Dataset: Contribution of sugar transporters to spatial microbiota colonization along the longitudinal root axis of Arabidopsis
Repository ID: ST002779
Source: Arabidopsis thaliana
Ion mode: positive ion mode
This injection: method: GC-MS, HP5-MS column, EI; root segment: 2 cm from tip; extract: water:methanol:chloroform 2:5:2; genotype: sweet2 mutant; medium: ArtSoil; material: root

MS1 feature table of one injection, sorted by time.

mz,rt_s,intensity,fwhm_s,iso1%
101.0,433,6.9e3,2,-
129.0,433,5.2e3,1,-
116.0,433,4.2e3,2,-
173.0,433,3.6e3,2,-
160.1,433,2.4e3,1,17
111.0,433,4.0e3,2,-
80.0,433,2.2e3,86,-
165.0,435,1.6e3,2,-
146.0,436,5.0e3,2,-
129.0,436,1.9e3,3,-
188.1,437,5.4e3,2,19
170.0,437,2.9e3,2,-
171.0,437,2.2e3,2,-
85.0,437,2.2e3,5,-
267.0,437,9.5e3,1,-
152.0,437,4.7e3,2,-
356.1,437,4.6e3,1,-
268.0,437,3.2e3,1,-
357.1,437,2.8e3,1,25
165.0,437,2.0e3,2,-
269.0,437,2.0e3,1,21
355.1,437,1.1e4,1,-
167.0,437,1.8e3,2,20
221.0,437,2.0e3,2,-
71.0,439,2.0e3,2,-
191.1,440,2.1e3,2,-
116.0,441,2.3e3,3,-
201.0,442,1.7e3,2,-
115.0,442,6.1e3,2,-
114.0,442,2.0e3,1,-
249.0,442,1.9e3,1,24
95.0,443,1.8e3,2,-
117.0,443,9.9e3,1,-
132.0,443,4.3e3,1,-
145.0,443,1.7e3,2,-
129.0,444,2.9e3,2,-
128.0,444,5.8e3,1,-
355.1,445,9.9e3,1,35
267.0,445,9.3e3,1,30
159.0,446,1.9e3,2,-
